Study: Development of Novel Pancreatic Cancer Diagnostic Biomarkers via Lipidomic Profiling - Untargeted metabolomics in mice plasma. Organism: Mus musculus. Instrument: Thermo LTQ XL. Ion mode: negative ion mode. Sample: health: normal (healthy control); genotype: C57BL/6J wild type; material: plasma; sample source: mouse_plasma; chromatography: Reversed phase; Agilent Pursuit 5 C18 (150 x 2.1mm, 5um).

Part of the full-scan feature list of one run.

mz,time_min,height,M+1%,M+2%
669.6,8.21,1.9e4,-,-
153.0,8.21,1.9e4,-,-
160.9,8.22,2.8e4,-,-
173.0,8.23,2.3e5,-,-
201.0,8.24,2.1e4,-,-
402.3,8.26,2.0e4,-,-
138.0,8.31,2.7e4,-,-
199.0,8.32,2.0e4,-,-
155.0,8.33,2.5e4,-,-
215.1,8.34,2.3e4,-,-
115.7,8.35,2.9e4,-,-
181.0,8.35,2.6e4,-,-
157.0,8.36,2.8e4,-,-
249.0,8.37,2.9e4,-,-
213.0,8.37,2.3e4,-,-
239.1,8.43,2.8e4,-,-
175.0,8.47,2.7e4,-,-
193.0,8.47,2.2e4,-,-
543.5,8.49,4.0e4,-,-
856.6,8.49,3.7e4,-,-
609.6,8.56,3.2e4,-,-
299.3,8.73,3.3e4,-,-
187.1,8.73,3.3e4,-,-
249.0,8.74,5.7e4,-,-
229.2,8.74,3.9e4,-,-
157.0,8.74,3.1e4,-,-
313.3,8.74,2.7e4,-,-
316.9,8.74,2.6e4,-,-
327.3,8.74,2.4e4,-,-
181.0,8.75,4.0e4,-,-
173.1,8.87,5.2e4,-,-
115.7,8.87,3.1e4,-,-
201.1,8.87,3.0e4,-,-
215.1,8.87,2.8e4,-,-
146.4,8.87,2.6e4,-,-
138.0,8.87,2.6e4,-,-
199.0,8.87,2.3e4,-,-
213.0,8.91,2.5e4,-,-
613.5,8.94,3.2e4,-,-
806.6,8.94,2.3e4,-,-
171.0,8.97,1.9e4,-,-
833.6,8.99,3.3e4,-,-
527.4,9.01,3.7e4,-,-
175.0,9.03,2.3e4,-,-
160.9,9.03,1.6e4,-,-
832.6,9.05,7.7e4,-,-
219.0,9.05,1.9e4,-,-
669.6,9.08,1.7e4,-,-
638.6,9.10,1.9e4,-,-
855.7,9.15,2.7e4,-,-
115.7,9.22,2.4e4,-,-
355.3,9.30,1.9e4,-,-
341.3,9.33,2.1e4,-,-
690.6,9.44,8.7e4,43,-
680.6,9.46,2.6e4,-,-
146.4,9.46,2.6e4,-,-
341.3,9.50,2.8e4,-,-
327.3,9.56,3.0e4,-,-
115.6,9.61,3.6e4,-,-
527.4,9.63,6.8e4,-,-
146.4,9.63,4.0e4,-,-
213.0,9.65,3.1e4,-,-
113.0,9.66,3.9e5,-,-
684.6,9.66,7.5e4,43,-
854.7,9.66,6.3e4,57,-
710.6,9.66,6.0e4,-,-
243.2,9.66,3.9e4,-,-
285.2,9.66,3.8e4,-,-
313.3,9.68,3.3e4,-,-
257.2,9.76,4.1e4,-,-
100.9,9.76,2.6e4,-,-
299.3,9.77,4.0e4,-,-
157.0,9.77,4.0e4,-,-
271.2,9.77,3.6e4,-,-
201.1,9.82,2.6e4,-,-
571.5,9.88,9.5e4,39,-
201.1,10.00,2.4e4,-,-
181.0,10.11,1.0e5,-,-
155.0,10.11,6.6e4,-,-
238.9,10.11,3.8e4,-,-
103.0,10.11,3.7e4,-,-
249.0,10.12,1.7e5,-,-
316.9,10.12,9.8e4,-,-
384.9,10.12,3.4e4,-,-
306.9,10.12,2.8e4,-,-
201.1,10.25,2.5e4,-,-
669.6,10.34,2.1e4,-,-
857.7,10.35,7.9e4,-,-
831.7,10.35,2.0e4,-,-
858.7,10.40,4.0e4,-,-
115.6,10.40,3.1e4,-,-
698.6,10.41,7.8e4,47,-
239.1,10.41,2.3e4,-,-
171.0,10.41,1.9e4,-,-
138.0,10.44,2.4e4,-,-
641.6,10.47,7.0e4,41,-
257.2,10.55,3.0e4,-,-
201.1,10.58,2.6e4,-,-
243.2,10.60,3.4e4,-,-
285.2,10.61,3.1e4,-,-
271.2,10.61,2.7e4,-,-
666.6,10.66,1.0e5,-,-
115.6,10.66,3.5e4,-,-
656.6,10.66,3.2e4,-,-
213.0,10.69,3.7e4,-,-
692.6,10.70,3.1e5,48,12
682.6,10.70,9.4e4,50,-
667.6,10.70,4.6e4,-,-
187.1,10.81,2.6e4,-,-
243.2,10.83,3.1e4,-,-
271.2,10.84,3.1e4,-,-
257.2,11.02,3.9e4,-,-
229.2,11.02,3.4e4,-,-
285.2,11.02,3.3e4,-,-
313.3,11.02,3.0e4,-,-
299.3,11.12,3.2e4,-,-
327.3,11.15,2.8e4,-,-
187.0,11.28,2.2e4,-,-
115.7,11.30,2.5e4,-,-
712.6,11.41,6.5e4,50,-
213.0,11.41,3.1e4,-,-
115.7,11.42,3.1e4,-,-
327.3,11.42,2.3e4,-,-
175.0,11.42,2.2e4,-,-
187.1,11.48,1.9e4,-,-
680.6,11.69,1.3e5,45,-
670.6,11.69,4.6e4,-,-
599.5,11.74,9.6e4,41,-
313.3,11.82,2.4e4,-,-
138.0,12.13,2.4e4,-,-
175.0,12.14,3.0e4,-,-
187.0,12.14,2.4e4,-,-
105.0,12.15,2.5e4,-,-
129.0,12.16,2.0e4,-,-
129.0,12.23,2.2e4,-,-
157.0,12.24,5.7e4,-,-
299.3,12.32,2.3e4,-,-
138.0,12.50,1.8e4,-,-
669.6,12.52,4.6e4,-,-
694.6,12.73,1.6e5,-,-
115.7,12.73,3.1e4,-,-
146.4,12.73,2.6e4,-,-
213.0,12.74,2.6e4,-,-
695.6,12.77,7.2e4,-,-
684.6,12.79,6.3e4,-,-
115.7,12.99,2.4e4,-,-
229.2,13.05,2.9e4,-,-
271.2,13.05,2.6e4,-,-
313.3,13.05,2.5e4,-,-
285.2,13.15,2.6e4,-,-
257.2,13.15,2.5e4,-,-
187.0,13.15,2.2e4,-,-
243.2,13.20,2.5e4,-,-
115.7,13.26,2.6e4,-,-
175.0,13.35,2.0e4,-,-
138.0,13.37,2.1e4,-,-
313.3,13.65,2.2e4,-,-
141.0,13.74,2.0e4,-,-
115.7,13.82,2.3e4,-,-
115.7,14.04,2.5e4,-,-
452.9,14.04,2.3e4,-,-
313.3,14.16,2.5e4,-,-
627.6,14.28,6.9e4,45,-
299.3,14.28,2.6e4,-,-
173.1,14.35,2.3e4,-,-
141.0,14.41,2.2e4,-,-
187.0,14.51,1.8e4,-,-
138.0,14.52,2.0e4,-,-
243.2,14.56,2.0e4,-,-
173.1,14.68,2.3e4,-,-
243.2,14.80,1.9e4,-,-
138.0,14.81,2.0e4,-,-
173.1,14.91,2.2e4,-,-
229.2,14.92,1.8e4,-,-
271.2,15.04,1.9e4,-,-
243.2,15.24,1.9e4,-,-
138.0,15.40,1.7e4,-,-
452.9,15.45,2.3e4,-,-
229.2,15.45,1.9e4,-,-
452.9,15.56,2.6e4,-,-
141.0,15.56,2.4e4,-,-
242.9,15.62,2.3e4,-,-
243.2,15.63,2.1e4,-,-
285.2,15.69,2.2e4,-,-
243.0,15.79,2.5e4,-,-
138.0,15.79,2.3e4,-,-
229.2,15.79,2.2e4,-,-
138.0,15.98,2.0e4,-,-
257.2,16.01,2.6e4,-,-
229.2,16.01,2.4e4,-,-
187.0,16.19,2.1e4,-,-
141.0,16.28,2.5e4,-,-
229.2,16.28,2.3e4,-,-
257.2,16.40,2.1e4,-,-
173.1,16.46,2.5e4,-,-
173.1,16.81,2.5e4,-,-
105.0,16.89,2.7e4,-,-
187.0,16.96,1.9e4,-,-
139.0,17.12,1.2e5,-,-
452.9,17.12,2.4e4,-,-
